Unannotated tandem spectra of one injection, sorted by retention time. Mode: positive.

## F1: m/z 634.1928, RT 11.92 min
'226.953','990'
'361.224','711'
'381.238','743'
'409.270','975'
'417.269','899'
'424.275','711'
'431.285','771'
'431.788','775'
'438.290','799'
'439.282','655'
'467.312','922'
'468.310','699'
'475.315','711'
'482.314','699'
'489.325','723'
'518.337','823'
'526.347','659'
'548.360','795'
'554.877','815'
'576.387','671'
'631.414','787'
'632.410','999'

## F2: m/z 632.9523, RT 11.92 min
'115.081','446'
'117.098','414'
'158.969','659'
'226.955','692'
'388.252','470'
'389.250','618'
'409.266','508'
'424.280','491'
'431.281','606'
'432.272','426'
'446.291','881'
'467.315','473'
'475.313','585'
'489.320','461'
'490.308','470'
'504.334','485'
'518.348','423'
'519.345','414'
'547.357','440'
'563.371','426'
'621.417','446'
'631.414','999'

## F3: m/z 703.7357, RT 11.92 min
'99.086','608'
'115.081','590'
'117.096','571'
'133.090','767'
'144.080','540'
'157.125','610'
'186.129','472'
'226.958','999'
'409.265','415'
'418.258','391'
'424.276','394'
'431.280','378'
'467.311','550'
'504.335','428'
'526.337','548'
'562.366','428'
'563.375','467'
'569.380','391'
'577.385','365'
'621.423','404'
'650.921','446'
'700.466','537'

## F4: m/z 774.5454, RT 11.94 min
'99.086','447'
'117.097','501'
'175.137','442'
'186.129','423'
'409.270','411'
'424.276','627'
'438.293','534'
'447.295','527'
'453.298','648'
'467.313','564'
'467.811','404'
'477.301','476'
'482.315','601'
'511.337','786'
'525.356','415'
'540.364','427'
'709.472','447'
'725.500','999'
'725.838','676'
'726.166','615'
'737.504','501'
'767.511','485'

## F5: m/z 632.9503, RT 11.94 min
'226.953','580'
'373.242','466'
'389.254','586'
'402.267','498'
'431.285','519'
'438.293','665'
'446.293','440'
'447.296','495'
'467.304','624'
'489.316','554'
'496.337','697'
'504.335','466'
'505.333','472'
'511.337','765'
'519.336','478'
'526.846','759'
'533.351','559'
'547.364','568'
'548.358','697'
'569.385','472'
'583.397','624'
'631.410','999'

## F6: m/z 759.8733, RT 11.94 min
'117.098','942'
'157.109','450'
'175.136','510'
'373.243','472'
'380.251','523'
'389.254','686'
'409.267','556'
'431.286','534'
'438.292','635'
'447.293','734'
'460.306','730'
'467.310','574'
'489.325','851'
'496.337','877'
'518.345','631'
'525.351','480'
'621.419','486'
'665.451','525'
'679.461','480'
'737.509','582'
'740.510','999'
'740.848','494'

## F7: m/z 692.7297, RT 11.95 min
'117.095','480'
'133.090','503'
'381.241','999'
'395.250','477'
'403.254','467'
'432.277','532'
'453.796','516'
'482.318','511'
'505.328','572'
'511.338','559'
'526.343','640'
'533.354','527'
'533.854','709'
'541.349','480'
'548.353','606'
'555.366','506'
'570.365','498'
'577.373','493'
'613.417','537'
'620.414','516'
'678.214','548'
'689.451','793'

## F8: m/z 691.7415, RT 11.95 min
'99.085','584'
'117.096','711'
'133.091','568'
'157.124','465'
'403.248','616'
'432.271','412'
'454.282','494'
'461.292','452'
'497.323','486'
'512.329','695'
'526.339','624'
'548.358','513'
'555.367','616'
'562.366','520'
'563.374','484'
'570.375','698'
'613.402','457'
'621.419','634'
'656.185','404'
'681.442','439'
'689.210','656'
'689.452','999'

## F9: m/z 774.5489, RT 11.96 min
'99.086','442'
'117.097','711'
'409.272','493'
'419.263','518'
'424.276','716'
'438.291','658'
'447.299','497'
'453.298','721'
'467.312','601'
'482.320','625'
'496.339','582'
'505.338','448'
'511.342','594'
'540.357','506'
'554.370','461'
'621.420','437'
'679.464','470'
'725.504','855'
'725.836','999'
'726.170','559'
'737.501','561'
'767.517','511'

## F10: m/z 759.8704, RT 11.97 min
'117.097','475'
'157.127','429'
'175.138','431'
'233.181','432'
'402.262','523'
'409.270','598'
'431.283','680'
'438.290','811'
'438.793','422'
'447.298','496'
'460.303','999'
'467.314','764'
'489.325','756'
'491.323','417'
'496.330','676'
'505.338','533'
'518.345','623'
'525.354','493'
'563.374','449'
'621.424','451'
'679.460','555'
'737.507','486'

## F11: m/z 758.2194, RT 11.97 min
'117.096','999'
'175.138','579'
'380.251','457'
'402.265','446'
'409.269','626'
'431.284','845'
'433.284','461'
'438.291','719'
'447.296','686'
'460.305','655'
'467.309','653'
'489.323','704'
'496.332','684'
'496.841','481'
'518.347','621'
'547.363','529'
'549.366','519'
'563.377','453'
'583.400','501'
'679.466','508'
'723.486','588'
'737.505','667'

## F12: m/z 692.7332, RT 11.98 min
'115.080','780'
'117.095','895'
'133.090','777'
'175.140','588'
'177.116','591'
'388.241','622'
'402.261','649'
'432.277','777'
'439.286','579'
'446.289','576'
'447.288','579'
'453.295','573'
'461.299','613'
'468.303','932'
'475.307','685'
'482.817','658'
'490.312','670'
'497.318','740'
'504.339','823'
'511.341','999'
'563.370','609'
'628.414','826'

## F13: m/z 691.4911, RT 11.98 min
'89.066','603'
'99.087','696'
'117.096','858'
'133.092','577'
'144.080','587'
'157.127','593'
'175.140','632'
'226.958','709'
'381.241','558'
'403.250','854'
'417.267','954'
'439.283','670'
'461.795','587'
'467.308','580'
'475.310','999'
'496.328','551'
'533.355','819'
'562.372','600'
'592.383','638'
'621.402','587'
'689.449','961'
'689.707','654'

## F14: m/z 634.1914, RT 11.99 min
'117.097','651'
'175.136','453'
'226.954','466'
'380.248','477'
'389.257','446'
'409.271','855'
'409.779','424'
'431.287','595'
'438.295','680'
'461.289','593'
'467.315','600'
'467.814','436'
'489.322','496'
'490.317','584'
'496.333','999'
'497.331','457'
'519.337','690'
'525.354','820'
'526.354','417'
'548.354','511'
'577.377','449'
'631.406','579'

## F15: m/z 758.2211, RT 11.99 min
'99.087','473'
'117.097','999'
'157.127','545'
'380.249','496'
'402.260','667'
'409.271','637'
'431.283','652'
'433.282','601'
'438.291','671'
'447.299','764'
'460.305','655'
'467.315','656'
'489.326','794'
'491.324','581'
'505.340','671'
'518.349','738'
'525.355','550'
'549.362','530'
'563.379','618'
'665.449','613'
'679.466','613'
'737.506','771'

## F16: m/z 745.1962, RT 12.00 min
'186.129','200'
'380.250','305'
'389.256','248'
'409.269','335'
'438.292','326'
'438.793','198'
'447.295','281'
'467.312','379'
'467.816','228'
'496.335','319'
'496.833','185'
'505.339','309'
'525.358','337'
'554.375','211'
'563.384','215'
'621.423','227'
'679.463','351'
'725.501','990'
'725.835','999'
'726.172','553'
'726.503','289'
'737.505','370'

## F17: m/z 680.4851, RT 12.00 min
'87.050','292'
'117.098','356'
'175.136','363'
'410.263','373'
'417.271','391'
'446.286','515'
'453.298','326'
'468.304','301'
'475.318','416'
'496.338','309'
'504.332','296'
'511.339','297'
'526.350','364'
'533.352','340'
'540.353','447'
'577.380','270'
'591.397','321'
'642.434','269'
'677.407','751'
'677.960','367'
'678.205','999'
'678.451','661'

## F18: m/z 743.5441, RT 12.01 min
'117.097','261'
'380.248','296'
'389.256','266'
'409.270','324'
'438.291','551'
'447.297','404'
'467.311','402'
'496.335','329'
'505.337','343'
'525.356','346'
'554.376','261'
'563.380','304'
'621.424','308'
'679.462','411'
'725.500','793'
'725.835','684'
'726.170','302'
'737.504','373'
'740.178','503'
'740.508','999'
'740.845','464'
'741.181','278'

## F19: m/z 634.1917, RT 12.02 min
'117.097','453'
'226.955','556'
'380.252','646'
'409.273','663'
'432.275','765'
'438.294','727'
'447.297','538'
'461.296','513'
'467.311','999'
'489.323','481'
'490.315','781'
'496.336','714'
'518.346','535'
'525.356','937'
'547.365','478'
'548.361','576'
'554.375','684'
'563.382','454'
'577.385','553'
'609.383','496'
'621.420','499'
'631.410','469'

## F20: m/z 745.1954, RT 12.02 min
'117.097','357'
'175.136','349'
'380.247','467'
'389.253','448'
'409.270','660'
'438.292','725'
'438.796','354'
'447.295','651'
'467.313','737'
'467.817','358'
'496.334','708'
'496.834','359'
'505.336','495'
'525.353','602'
'554.378','480'
'563.380','501'
'621.422','450'
'679.462','490'
'725.503','999'
'725.834','963'
'726.171','823'
'737.503','628'

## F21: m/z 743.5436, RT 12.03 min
'117.097','517'
'175.138','565'
'380.250','437'
'389.255','476'
'409.270','600'
'438.291','885'
'447.296','628'
'467.312','798'
'467.814','416'
'496.334','585'
'505.338','516'
'525.355','664'
'554.374','473'
'563.376','588'
'621.424','554'
'679.463','629'
'725.500','688'
'725.833','593'
'737.501','559'
'740.180','562'
'740.507','999'
'740.846','608'

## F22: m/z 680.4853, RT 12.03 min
'117.097','895'
'175.139','658'
'381.245','512'
'395.255','543'
'410.261','606'
'417.268','753'
'432.278','514'
'439.281','599'
'453.293','572'
'482.320','481'
'497.323','683'
'504.329','556'
'512.336','535'
'526.347','549'
'533.353','535'
'540.359','541'
'562.369','491'
'677.420','999'
'677.955','568'
'678.206','680'
'678.412','535'
'678.457','608'

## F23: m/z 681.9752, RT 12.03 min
'99.086','527'
'117.097','727'
'177.119','473'
'374.227','439'
'403.251','452'
'405.248','495'
'410.258','417'
'424.277','528'
'432.272','438'
'446.286','581'
'461.294','495'
'468.308','745'
'475.311','493'
'482.314','568'
'497.323','668'
'504.329','614'
'505.333','417'
'526.350','442'
'555.358','414'
'678.454','482'
'679.457','423'
'680.470','999'

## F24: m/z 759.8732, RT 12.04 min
'117.096','977'
'373.243','517'
'380.250','512'
'402.264','590'
'409.272','605'
'431.283','663'
'433.282','628'
'438.290','745'
'447.296','667'
'460.305','999'
'467.315','838'
'467.815','549'
'489.326','669'
'491.323','531'
'496.334','874'
'518.348','652'
'525.356','552'
'547.369','698'
'563.378','571'
'665.448','586'
'679.459','521'
'737.503','651'

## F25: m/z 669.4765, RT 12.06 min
'87.049','193'
'117.097','387'
'133.092','250'
'158.969','203'
'175.137','267'
'226.958','383'
'381.240','193'
'405.247','198'
'410.259','306'
'417.269','250'
'446.288','257'
'447.296','244'
'468.304','235'
'504.334','304'
'526.344','307'
'540.358','221'
'562.379','213'
'656.443','203'
'666.955','368'
'667.204','721'
'667.449','999'
'667.700','297'

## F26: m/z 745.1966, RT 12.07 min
'117.096','589'
'175.138','434'
'186.129','419'
'380.250','646'
'389.254','621'
'409.271','737'
'438.291','999'
'438.792','471'
'447.296','790'
'467.312','986'
'467.814','416'
'496.335','877'
'496.833','514'
'505.338','658'
'525.354','793'
'525.855','428'
'554.373','513'
'554.876','384'
'563.380','533'
'621.421','554'
'679.461','698'
'737.503','852'

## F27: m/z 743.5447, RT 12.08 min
'117.096','628'
'175.139','493'
'186.129','477'
'380.251','733'
'389.254','659'
'409.270','731'
'438.291','909'
'438.794','507'
'447.295','999'
'467.311','982'
'467.815','408'
'496.333','901'
'496.834','442'
'505.337','679'
'525.353','779'
'554.378','581'
'563.382','575'
'621.422','798'
'679.461','847'
'737.504','801'
'740.250','379'
'740.503','599'

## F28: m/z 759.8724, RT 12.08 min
'117.096','808'
'157.126','503'
'402.265','735'
'409.269','728'
'431.283','908'
'433.279','499'
'438.290','767'
'447.294','546'
'460.305','999'
'460.806','474'
'467.311','657'
'489.324','791'
'489.828','494'
'496.332','692'
'518.348','647'
'525.354','620'
'547.369','624'
'607.409','464'
'665.445','461'
'679.464','605'
'723.487','510'
'737.503','612'

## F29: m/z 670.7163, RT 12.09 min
'99.087','624'
'117.096','999'
'175.138','481'
'395.255','483'
'417.269','585'
'424.277','478'
'439.280','459'
'453.298','649'
'461.293','518'
'468.304','550'
'475.305','665'
'482.318','643'
'497.324','671'
'504.329','458'
'505.336','513'
'525.351','452'
'533.354','461'
'562.370','491'
'584.391','527'
'627.424','461'
'651.429','483'
'667.444','751'

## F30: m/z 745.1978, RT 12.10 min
'117.096','542'
'175.138','431'
'380.250','645'
'389.254','565'
'409.270','916'
'409.772','413'
'438.291','998'
'438.793','490'
'447.296','877'
'467.311','984'
'467.813','526'
'496.332','999'
'496.834','456'
'505.336','559'
'525.353','773'
'525.856','484'
'554.375','595'
'563.378','565'
'583.395','432'
'621.418','677'
'679.462','680'
'737.503','865'

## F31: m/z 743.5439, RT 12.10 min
'117.096','609'
'175.137','559'
'186.129','487'
'380.250','518'
'389.254','582'
'409.270','766'
'438.290','957'
'438.792','485'
'447.294','815'
'467.311','999'
'467.814','452'
'496.333','776'
'496.834','417'
'505.337','798'
'525.353','672'
'554.375','470'
'563.379','614'
'621.419','618'
'679.463','804'
'737.502','858'
'740.244','383'
'740.502','480'

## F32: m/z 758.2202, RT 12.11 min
'117.096','999'
'157.127','503'
'175.138','630'
'389.255','613'
'402.261','711'
'409.273','743'
'431.281','627'
'433.280','625'
'438.290','705'
'447.294','626'
'460.303','780'
'467.313','715'
'489.324','660'
'489.824','500'
'491.322','535'
'496.333','881'
'505.337','573'
'518.349','726'
'547.365','552'
'621.418','545'
'679.462','599'
'737.500','689'

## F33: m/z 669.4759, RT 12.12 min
'117.096','707'
'133.089','540'
'157.126','546'
'175.138','527'
'226.956','999'
'417.267','749'
'424.276','796'
'431.279','531'
'439.282','565'
'467.314','544'
'468.309','639'
'475.308','667'
'497.326','597'
'504.328','642'
'526.345','591'
'540.350','650'
'555.365','663'
'584.387','531'
'621.416','539'
'637.412','783'
'667.192','781'
'667.450','895'

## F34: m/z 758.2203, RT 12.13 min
'117.096','917'
'175.137','763'
'380.249','706'
'389.252','705'
'402.262','739'
'409.270','700'
'431.284','811'
'433.280','788'
'438.292','859'
'447.296','710'
'460.304','858'
'467.311','999'
'489.325','882'
'496.331','760'
'505.336','794'
'518.345','857'
'547.365','659'
'563.381','651'
'607.406','664'
'665.446','666'
'679.462','798'
'737.507','821'

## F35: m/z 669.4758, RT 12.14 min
'87.051','690'
'117.096','914'
'157.127','598'
'175.137','855'
'226.956','999'
'388.249','705'
'410.262','632'
'419.265','596'
'453.299','525'
'468.303','583'
'482.319','639'
'504.330','595'
'518.342','532'
'525.359','550'
'526.344','535'
'533.351','533'
'540.354','572'
'555.367','559'
'577.383','586'
'620.415','545'
'651.429','557'
'667.455','528'

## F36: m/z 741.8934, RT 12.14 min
'117.097','557'
'175.138','335'
'380.249','550'
'389.254','538'
'409.269','812'
'409.771','394'
'438.292','999'
'438.794','431'
'447.295','751'
'467.312','986'
'467.813','430'
'496.334','870'
'496.836','455'
'505.336','598'
'525.354','741'
'525.855','446'
'554.373','510'
'563.378','539'
'621.421','603'
'679.462','724'
'737.504','720'
'740.247','346'

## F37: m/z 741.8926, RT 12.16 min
'117.097','514'
'175.138','434'
'380.248','477'
'389.255','568'
'409.271','809'
'409.771','330'
'438.291','980'
'438.792','349'
'447.295','685'
'467.312','999'
'467.813','430'
'496.333','857'
'496.835','470'
'505.337','557'
'525.354','716'
'554.374','467'
'563.379','557'
'583.396','375'
'621.420','579'
'679.462','654'
'737.505','712'
'740.246','341'

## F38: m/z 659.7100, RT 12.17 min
'117.096','617'
'133.091','543'
'216.926','634'
'226.954','790'
'366.232','725'
'388.248','999'
'389.251','602'
'402.259','562'
'410.263','868'
'447.301','589'
'449.275','555'
'453.296','661'
'453.802','548'
'475.309','582'
'482.323','772'
'504.332','681'
'511.342','528'
'525.364','540'
'555.364','632'
'591.391','688'
'656.194','853'
'656.442','589'

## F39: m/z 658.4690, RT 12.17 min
'175.137','500'
'226.956','702'
'366.238','398'
'388.247','423'
'410.268','423'
'417.263','460'
'424.278','597'
'447.291','533'
'453.303','415'
'460.305','446'
'468.300','400'
'475.309','588'
'504.327','432'
'511.335','417'
'533.351','464'
'540.361','431'
'562.372','396'
'645.181','436'
'651.437','392'
'655.933','964'
'656.193','999'
'656.449','494'

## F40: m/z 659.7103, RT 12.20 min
'99.088','548'
'117.096','835'
'226.956','640'
'252.884','999'
'320.866','910'
'352.225','493'
'389.252','515'
'446.285','588'
'453.302','758'
'468.304','573'
'475.313','500'
'482.320','609'
'497.325','579'
'504.830','496'
'526.350','533'
'533.350','853'
'598.402','493'
'598.898','503'
'623.170','633'
'651.444','503'
'656.185','826'
'656.443','691'

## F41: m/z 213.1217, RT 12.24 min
'131.066','41'
'132.073','26'
'146.087','24'
'172.093','42'
'173.100','136'
'174.100','32'
'198.094','40'
'213.118','999'

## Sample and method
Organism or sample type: Mus musculus
Acquired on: impact
Method: LC-MS C18 positive ESI, maXis Impact
Treatment: Trypanosoma cruzi infection (CL+Luc)
Health: Chagas disease (infected)
Latitude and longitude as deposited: 32.84 N, 117.26 W
Material: feces
Infection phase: post
Extract: 50% methanol
Time: day 24 post-infection
Keywords: Chagas, fecal, Trypanosoma cruzi
